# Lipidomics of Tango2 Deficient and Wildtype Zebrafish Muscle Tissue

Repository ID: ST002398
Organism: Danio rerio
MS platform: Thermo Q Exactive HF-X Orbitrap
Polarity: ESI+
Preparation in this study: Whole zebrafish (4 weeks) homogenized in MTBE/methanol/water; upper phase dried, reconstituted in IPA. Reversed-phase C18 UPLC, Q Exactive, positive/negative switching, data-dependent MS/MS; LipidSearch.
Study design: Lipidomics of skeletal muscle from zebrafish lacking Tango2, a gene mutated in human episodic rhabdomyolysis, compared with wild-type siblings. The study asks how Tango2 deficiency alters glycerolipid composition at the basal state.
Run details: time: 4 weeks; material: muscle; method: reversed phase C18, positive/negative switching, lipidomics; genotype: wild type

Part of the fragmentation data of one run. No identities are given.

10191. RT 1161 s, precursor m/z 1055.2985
73.0475, int 48 | 91.0579, int 37 | 149.0451, int 24 | 167.0555, int 49 | 221.0847, int 22 | 225.0432, int 48 | 239.0952, int 73 | 240.0966, int 19 | 285.0101, int 31 | 299.0619, int 100 | 300.0624, int 34 | 344.9780, int 16 | 355.0702, int 74 | 356.0713, int 38 | 359.0292, int 53 | 360.0293, int 23 | 415.0373, int 16 | 416.0369, int 12

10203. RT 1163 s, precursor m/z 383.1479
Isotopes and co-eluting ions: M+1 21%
81.0701, int 1 | 210.0903, int 1 | 343.1356, int 27 | 360.0284, int 1 | 363.1418, int 13 | 383.1481, int 100

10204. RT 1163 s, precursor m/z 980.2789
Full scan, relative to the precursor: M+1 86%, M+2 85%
73.0475, int 38 | 91.0579, int 40 | 149.0448, int 24 | 167.0556, int 46 | 221.0850, int 19 | 225.0430, int 37 | 227.0227, int 4 | 239.0951, int 56 | 281.0513, int 15 | 285.0100, int 26 | 299.0620, int 100 | 341.0182, int 9 | 344.9769, int 15 | 355.0698, int 46 | 359.0287, int 74 | 415.0373, int 20 | 418.9956, int 7 | 429.0893, int 20

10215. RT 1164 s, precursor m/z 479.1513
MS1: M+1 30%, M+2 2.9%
97.0111, int 100 | 479.1513, int 8

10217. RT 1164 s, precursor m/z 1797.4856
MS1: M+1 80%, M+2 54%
149.0452, int 34 | 167.0558, int 51 | 217.3682, int 24 | 221.0851, int 31 | 225.0432, int 68 | 226.0435, int 20 | 239.0953, int 100 | 240.0958, int 27 | 281.0521, int 12 | 285.0089, int 30 | 286.0105, int 12 | 299.0618, int 92 | 300.0628, int 24 | 301.0604, int 14 | 355.0704, int 47 | 356.0717, int 18 | 359.0293, int 51 | 360.0309, int 22

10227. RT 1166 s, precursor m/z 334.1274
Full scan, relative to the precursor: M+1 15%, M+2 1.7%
274.1086, int 4 | 294.1150, int 100 | 314.1212, int 74 | 334.1275, int 39

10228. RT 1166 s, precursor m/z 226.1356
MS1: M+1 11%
151.0887, int 1 | 208.1249, int 1 | 226.1357, int 100

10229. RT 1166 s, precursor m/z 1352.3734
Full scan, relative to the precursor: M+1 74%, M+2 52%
149.0450, int 25 | 167.0555, int 53 | 221.0852, int 26 | 225.0429, int 54 | 239.0955, int 86 | 240.0965, int 18 | 285.0100, int 37 | 299.0617, int 100 | 300.0621, int 28 | 355.0704, int 64 | 356.0708, int 21 | 357.0677, int 14 | 359.0286, int 61 | 360.0292, int 18 | 361.0268, int 15 | 415.0382, int 16 | 429.0925, int 19 | 712.2909, int 14

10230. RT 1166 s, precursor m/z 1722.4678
149.0451, int 28 | 167.0557, int 46 | 215.7747, int 41 | 221.0844, int 25 | 225.0432, int 73 | 239.0951, int 100 | 240.0957, int 15 | 281.0522, int 12 | 285.0099, int 26 | 299.0618, int 96 | 300.0632, int 18 | 344.9747, int 12 | 355.0698, int 44 | 356.0692, int 16 | 359.0291, int 59 | 360.0279, int 13 | 415.0362, int 12 | 418.9945, int 11

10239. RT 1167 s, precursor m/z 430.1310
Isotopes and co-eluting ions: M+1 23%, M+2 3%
97.0111, int 100 | 430.1314, int 6

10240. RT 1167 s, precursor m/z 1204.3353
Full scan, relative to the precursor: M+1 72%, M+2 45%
91.0579, int 33 | 149.0450, int 29 | 167.0556, int 68 | 221.0851, int 34 | 225.0431, int 61 | 239.0953, int 89 | 240.0958, int 18 | 285.0094, int 28 | 299.0623, int 100 | 300.0629, int 32 | 301.0600, int 20 | 355.0707, int 52 | 356.0728, int 20 | 357.0696, int 14 | 359.0287, int 75 | 360.0283, int 28 | 361.0263, int 23 | 415.0349, int 16

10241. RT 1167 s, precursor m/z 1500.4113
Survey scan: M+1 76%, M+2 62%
149.0451, int 31 | 167.0558, int 49 | 218.2673, int 17 | 221.0848, int 25 | 225.0434, int 55 | 226.0424, int 12 | 239.0953, int 100 | 240.0961, int 20 | 281.0507, int 12 | 285.0099, int 30 | 299.0621, int 83 | 300.0623, int 29 | 344.9758, int 12 | 355.0706, int 50 | 356.0701, int 18 | 359.0288, int 49 | 360.0278, int 17 | 429.0871, int 13

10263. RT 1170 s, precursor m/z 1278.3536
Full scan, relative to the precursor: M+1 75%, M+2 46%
91.0577, int 20 | 149.0450, int 24 | 167.0558, int 68 | 221.0851, int 30 | 225.0435, int 56 | 239.0954, int 96 | 240.0964, int 17 | 285.0086, int 32 | 299.0620, int 100 | 300.0632, int 28 | 301.0602, int 20 | 344.9781, int 23 | 355.0708, int 65 | 356.0701, int 29 | 357.0691, int 17 | 359.0290, int 73 | 360.0283, int 22 | 710.7311, int 18

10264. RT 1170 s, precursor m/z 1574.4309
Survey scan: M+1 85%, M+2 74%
149.0450, int 29 | 167.0553, int 49 | 215.4768, int 56 | 221.0855, int 32 | 225.0431, int 87 | 226.0437, int 12 | 239.0952, int 94 | 240.0956, int 17 | 285.0096, int 32 | 299.0623, int 100 | 300.0630, int 27 | 344.9771, int 12 | 355.0706, int 47 | 356.0725, int 15 | 359.0293, int 60 | 360.0273, int 24 | 361.0281, int 12 | 429.0891, int 13

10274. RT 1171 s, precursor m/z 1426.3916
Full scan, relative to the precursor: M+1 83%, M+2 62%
149.0452, int 35 | 167.0558, int 58 | 216.7859, int 24 | 221.0843, int 33 | 225.0432, int 72 | 239.0954, int 97 | 240.0946, int 20 | 285.0093, int 32 | 299.0622, int 100 | 300.0628, int 23 | 301.0606, int 15 | 355.0707, int 51 | 356.0727, int 18 | 359.0289, int 63 | 360.0284, int 22 | 361.0285, int 15 | 415.0355, int 15 | 429.0890, int 16

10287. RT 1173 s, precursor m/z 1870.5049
149.0451, int 30 | 167.0556, int 44 | 216.3664, int 47 | 221.0844, int 33 | 225.0430, int 74 | 227.0220, int 10 | 239.0948, int 77 | 240.0957, int 16 | 281.0513, int 11 | 285.0094, int 26 | 299.0617, int 100 | 300.0615, int 22 | 355.0687, int 47 | 356.0716, int 12 | 359.0294, int 61 | 360.0297, int 14 | 415.0358, int 13 | 429.0901, int 12

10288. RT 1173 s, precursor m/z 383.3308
81.0703, int 3 | 210.0904, int 4 | 343.1355, int 100 | 344.1387, int 11 | 363.1418, int 50 | 364.1454, int 5 | 383.3307, int 31

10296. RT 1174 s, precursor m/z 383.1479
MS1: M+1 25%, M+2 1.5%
210.0903, int 1 | 343.1355, int 30 | 363.1419, int 14 | 383.1481, int 100

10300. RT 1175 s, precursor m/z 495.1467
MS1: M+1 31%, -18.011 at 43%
97.0112, int 100 | 99.0070, int 3 | 439.2031, int 4 | 477.1343, int 6 | 495.1407, int 6

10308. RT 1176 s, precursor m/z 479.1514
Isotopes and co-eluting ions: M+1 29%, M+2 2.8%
97.0112, int 100 | 479.1519, int 7

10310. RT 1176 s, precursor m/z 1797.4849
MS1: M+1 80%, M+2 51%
149.0451, int 36 | 167.0558, int 54 | 217.3599, int 34 | 221.0853, int 29 | 225.0433, int 84 | 226.0444, int 16 | 239.0951, int 100 | 240.0965, int 26 | 281.0532, int 14 | 285.0094, int 29 | 299.0620, int 100 | 300.0635, int 29 | 301.0606, int 14 | 344.9792, int 13 | 355.0698, int 53 | 356.0722, int 21 | 359.0292, int 59 | 360.0294, int 19

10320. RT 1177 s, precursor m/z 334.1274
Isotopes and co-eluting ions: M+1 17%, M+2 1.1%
274.1095, int 3 | 294.1152, int 100 | 314.1214, int 75 | 334.1277, int 36

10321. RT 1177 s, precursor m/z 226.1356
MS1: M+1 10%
151.0883, int 1 | 184.0890, int 1 | 208.1252, int 1 | 226.1358, int 100

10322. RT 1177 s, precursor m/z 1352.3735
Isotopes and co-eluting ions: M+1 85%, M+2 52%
149.0455, int 25 | 167.0557, int 59 | 221.0844, int 30 | 225.0432, int 68 | 239.0955, int 100 | 240.0963, int 21 | 281.0521, int 14 | 285.0094, int 32 | 299.0621, int 94 | 300.0622, int 23 | 301.0607, int 17 | 355.0696, int 57 | 356.0709, int 22 | 359.0280, int 72 | 360.0286, int 23 | 415.0372, int 15 | 429.0913, int 16 | 712.1345, int 14

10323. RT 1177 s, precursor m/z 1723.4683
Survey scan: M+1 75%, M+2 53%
149.0454, int 29 | 167.0555, int 41 | 215.7716, int 41 | 221.0844, int 30 | 225.0430, int 73 | 226.0447, int 15 | 239.0952, int 82 | 240.0962, int 28 | 241.0935, int 12 | 281.0525, int 12 | 285.0103, int 25 | 299.0621, int 100 | 300.0633, int 27 | 355.0701, int 41 | 356.0727, int 17 | 357.0685, int 12 | 359.0287, int 60 | 360.0276, int 18

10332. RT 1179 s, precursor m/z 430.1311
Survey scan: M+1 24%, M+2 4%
97.0112, int 100 | 430.1320, int 6

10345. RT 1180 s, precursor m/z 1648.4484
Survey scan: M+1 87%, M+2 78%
149.0452, int 34 | 167.0555, int 50 | 216.6712, int 36 | 221.0847, int 35 | 225.0432, int 70 | 239.0952, int 100 | 240.0958, int 18 | 281.0508, int 12 | 285.0103, int 35 | 299.0618, int 99 | 300.0631, int 18 | 344.9761, int 13 | 355.0710, int 65 | 356.0692, int 17 | 359.0291, int 55 | 360.0303, int 22 | 415.0378, int 14 | 429.0879, int 12

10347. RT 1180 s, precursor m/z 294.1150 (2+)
58.0659, int 2 | 60.6312, int 2 | 97.0113, int 10 | 98.0148, int 2 | 133.0460, int 1 | 147.0609, int 7 | 161.0697, int 8 | 169.0763, int 3 | 170.0616, int 2 | 170.0966, int 25 | 184.1123, int 17 | 212.1073, int 27 | 217.6486, int 3 | 217.6747, int 3 | 246.1038, int 2 | 274.1092, int 22 | 276.1587, int 1 | 294.1158, int 100

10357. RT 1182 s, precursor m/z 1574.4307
149.0451, int 31 | 167.0555, int 56 | 215.4913, int 53 | 221.0845, int 26 | 225.0435, int 72 | 226.0440, int 11 | 239.0954, int 100 | 240.0959, int 22 | 281.0515, int 10 | 285.0102, int 29 | 299.0620, int 89 | 300.0628, int 25 | 301.0618, int 16 | 355.0699, int 51 | 356.0697, int 15 | 359.0286, int 55 | 360.0307, int 19 | 415.0371, int 14

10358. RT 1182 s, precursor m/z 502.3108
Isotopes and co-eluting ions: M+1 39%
73.0473, int 1 | 91.0579, int 1 | 149.0451, int 1 | 167.0553, int 2 | 239.0960, int 1 | 281.0523, int 1 | 299.0625, int 3 | 344.9778, int 1 | 359.0300, int 1 | 415.0355, int 1 | 421.8330, int 1 | 439.8407, int 1 | 477.8232, int 1 | 487.2857, int 1 | 495.8359, int 2 | 496.8326, int 1 | 502.3111, int 100

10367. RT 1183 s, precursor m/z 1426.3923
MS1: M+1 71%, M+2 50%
149.0450, int 27 | 167.0557, int 52 | 216.7990, int 30 | 221.0844, int 30 | 225.0432, int 62 | 239.0954, int 89 | 240.0951, int 19 | 285.0088, int 31 | 299.0617, int 100 | 300.0608, int 27 | 301.0603, int 15 | 344.9776, int 17 | 355.0702, int 56 | 356.0712, int 18 | 359.0288, int 64 | 360.0292, int 21 | 361.0289, int 16 | 415.0366, int 14

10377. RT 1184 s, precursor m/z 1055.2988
73.0475, int 52 | 91.0579, int 44 | 149.0451, int 29 | 167.0556, int 50 | 221.0847, int 23 | 225.0431, int 48 | 239.0953, int 73 | 240.0955, int 22 | 281.0514, int 13 | 285.0105, int 34 | 299.0621, int 100 | 300.0628, int 34 | 344.9771, int 17 | 355.0706, int 77 | 356.0712, int 40 | 359.0288, int 63 | 360.0297, int 26 | 415.0364, int 18

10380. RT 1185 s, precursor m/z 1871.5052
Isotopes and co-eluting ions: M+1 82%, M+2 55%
149.0449, int 37 | 167.0558, int 45 | 216.3472, int 12 | 216.3720, int 53 | 221.0851, int 28 | 225.0427, int 71 | 239.0950, int 100 | 240.0960, int 16 | 285.0108, int 26 | 299.0614, int 86 | 300.0633, int 29 | 344.9773, int 20 | 355.0712, int 44 | 356.0715, int 17 | 359.0290, int 65 | 360.0306, int 22 | 418.9973, int 13 | 429.0898, int 16

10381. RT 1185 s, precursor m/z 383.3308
81.0706, int 3 | 210.0905, int 4 | 343.1354, int 100 | 344.1389, int 10 | 360.0291, int 3 | 363.1417, int 49 | 364.1443, int 4 | 383.3304, int 32

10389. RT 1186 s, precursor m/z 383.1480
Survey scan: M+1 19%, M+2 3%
81.0705, int 1 | 210.0913, int 1 | 343.1358, int 29 | 363.1420, int 14 | 383.1483, int 100

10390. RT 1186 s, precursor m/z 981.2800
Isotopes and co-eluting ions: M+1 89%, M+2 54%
73.0475, int 49 | 91.0579, int 55 | 149.0449, int 29 | 167.0558, int 58 | 221.0852, int 22 | 225.0431, int 43 | 239.0952, int 61 | 240.0969, int 19 | 281.0530, int 13 | 285.0088, int 24 | 299.0622, int 100 | 300.0632, int 39 | 344.9777, int 13 | 355.0703, int 47 | 356.0710, int 25 | 359.0290, int 74 | 360.0288, int 36 | 415.0359, int 15

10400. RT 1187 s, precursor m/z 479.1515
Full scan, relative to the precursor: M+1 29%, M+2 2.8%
97.0112, int 100 | 479.1523, int 8

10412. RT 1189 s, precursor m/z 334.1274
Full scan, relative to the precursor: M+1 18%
274.1089, int 4 | 294.1152, int 100 | 314.1215, int 72 | 334.1278, int 34

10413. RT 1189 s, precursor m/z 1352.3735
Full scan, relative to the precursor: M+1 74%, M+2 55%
149.0454, int 31 | 167.0556, int 61 | 218.7990, int 24 | 221.0850, int 29 | 225.0430, int 73 | 239.0953, int 99 | 240.0969, int 24 | 285.0102, int 38 | 299.0616, int 100 | 300.0626, int 30 | 301.0591, int 19 | 344.9757, int 18 | 355.0704, int 65 | 356.0701, int 25 | 357.0682, int 17 | 359.0289, int 79 | 360.0288, int 20 | 429.0879, int 17

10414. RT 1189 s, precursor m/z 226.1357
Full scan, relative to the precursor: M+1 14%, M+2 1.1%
151.0883, int 1 | 208.1241, int 1 | 226.1358, int 100

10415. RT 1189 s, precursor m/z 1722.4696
149.0450, int 37 | 167.0560, int 51 | 215.7695, int 30 | 215.7961, int 12 | 221.0848, int 33 | 225.0432, int 72 | 239.0952, int 90 | 240.0965, int 18 | 281.0523, int 14 | 285.0091, int 30 | 299.0620, int 100 | 300.0643, int 20 | 355.0700, int 56 | 356.0719, int 14 | 359.0289, int 69 | 360.0280, int 17 | 361.0271, int 12 | 415.0369, int 16

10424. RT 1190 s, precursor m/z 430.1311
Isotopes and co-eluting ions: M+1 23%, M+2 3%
97.0112, int 100 | 430.1315, int 6

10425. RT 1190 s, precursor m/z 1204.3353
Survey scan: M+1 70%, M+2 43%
91.0579, int 37 | 149.0450, int 27 | 167.0557, int 57 | 221.0854, int 29 | 225.0431, int 62 | 239.0953, int 95 | 240.0957, int 20 | 285.0103, int 32 | 299.0621, int 100 | 300.0625, int 30 | 301.0585, int 22 | 355.0704, int 61 | 356.0707, int 21 | 357.0686, int 15 | 359.0288, int 73 | 360.0286, int 26 | 361.0269, int 22 | 429.0880, int 19

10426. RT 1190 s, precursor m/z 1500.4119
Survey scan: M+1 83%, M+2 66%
149.0449, int 31 | 167.0555, int 54 | 218.2699, int 16 | 221.0844, int 32 | 225.0435, int 62 | 226.0438, int 14 | 239.0953, int 97 | 240.0962, int 17 | 285.0098, int 30 | 299.0621, int 100 | 300.0611, int 25 | 344.9768, int 17 | 355.0706, int 57 | 356.0710, int 21 | 359.0289, int 56 | 360.0314, int 22 | 415.0376, int 15 | 429.0877, int 17

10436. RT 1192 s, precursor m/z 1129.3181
91.0580, int 43 | 149.0451, int 32 | 167.0558, int 57 | 221.0849, int 30 | 225.0431, int 58 | 239.0954, int 82 | 240.0954, int 20 | 281.0515, int 14 | 285.0103, int 32 | 299.0622, int 100 | 300.0627, int 31 | 344.9778, int 14 | 355.0703, int 62 | 356.0714, int 31 | 359.0292, int 74 | 360.0296, int 33 | 415.0392, int 15 | 429.0901, int 21

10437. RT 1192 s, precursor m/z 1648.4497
149.0456, int 28 | 167.0556, int 55 | 216.6485, int 14 | 216.6746, int 26 | 221.0843, int 32 | 225.0433, int 80 | 239.0954, int 85 | 240.0965, int 13 | 281.0511, int 12 | 285.0102, int 34 | 299.0622, int 100 | 300.0628, int 23 | 355.0702, int 57 | 356.0705, int 15 | 359.0293, int 60 | 360.0327, int 11 | 415.0390, int 14 | 429.0889, int 11

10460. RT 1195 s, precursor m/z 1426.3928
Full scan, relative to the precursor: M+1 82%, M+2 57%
149.0455, int 31 | 167.0558, int 58 | 216.8042, int 28 | 221.0851, int 29 | 225.0433, int 71 | 239.0952, int 94 | 240.0965, int 21 | 285.0099, int 31 | 299.0620, int 100 | 300.0634, int 27 | 344.9767, int 16 | 355.0714, int 59 | 356.0710, int 20 | 359.0291, int 62 | 360.0282, int 23 | 361.0278, int 14 | 415.0390, int 15 | 429.0906, int 14

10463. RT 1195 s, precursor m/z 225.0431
455.9617, int 61 | 490.7083, int 52 | 816.4711, int 63 | 970.6733, int 57 | 1952.8134, int 65 | 3533.1807, int 100 | 5521.8325, int 91 | 5618.3540, int 86 | 5951.9893, int 87

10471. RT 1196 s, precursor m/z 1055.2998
73.0476, int 52 | 91.0580, int 39 | 149.0453, int 30 | 167.0558, int 47 | 221.0852, int 23 | 225.0435, int 44 | 239.0956, int 79 | 240.0965, int 18 | 285.0103, int 35 | 299.0623, int 100 | 300.0632, int 37 | 344.9770, int 14 | 355.0707, int 68 | 356.0715, int 35 | 359.0292, int 50 | 360.0298, int 27 | 415.0345, int 17 | 429.0909, int 13

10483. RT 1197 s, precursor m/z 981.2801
73.0475, int 43 | 91.0580, int 54 | 149.0450, int 25 | 167.0557, int 52 | 221.0844, int 22 | 225.0432, int 43 | 239.0950, int 60 | 240.0958, int 19 | 285.0101, int 23 | 299.0621, int 100 | 300.0631, int 38 | 344.9743, int 13 | 355.0701, int 38 | 356.0714, int 22 | 359.0290, int 74 | 360.0293, int 38 | 415.0356, int 13 | 429.0884, int 12

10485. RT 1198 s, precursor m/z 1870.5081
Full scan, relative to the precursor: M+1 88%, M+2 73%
149.0449, int 32 | 167.0557, int 39 | 217.4572, int 29 | 221.0848, int 34 | 225.0433, int 85 | 226.0452, int 15 | 227.0216, int 14 | 239.0954, int 100 | 240.0953, int 14 | 281.0517, int 11 | 285.0106, int 27 | 299.0622, int 100 | 300.0638, int 19 | 344.9769, int 13 | 355.0695, int 52 | 359.0292, int 52 | 360.0298, int 11 | 415.0351, int 11

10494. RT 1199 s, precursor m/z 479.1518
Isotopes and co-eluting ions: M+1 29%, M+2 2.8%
97.0112, int 100 | 479.1521, int 7

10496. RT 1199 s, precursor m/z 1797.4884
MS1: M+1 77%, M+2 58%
149.0455, int 36 | 167.0559, int 55 | 217.3604, int 31 | 221.0857, int 27 | 225.0436, int 83 | 226.0440, int 16 | 239.0952, int 97 | 240.0961, int 25 | 285.0092, int 26 | 299.0624, int 100 | 300.0622, int 29 | 301.0604, int 14 | 355.0706, int 49 | 356.0706, int 14 | 359.0290, int 59 | 360.0303, int 31 | 361.0276, int 14 | 429.0882, int 15

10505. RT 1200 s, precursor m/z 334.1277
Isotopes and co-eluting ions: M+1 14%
274.1088, int 4 | 294.1153, int 100 | 314.1216, int 72 | 334.1279, int 34
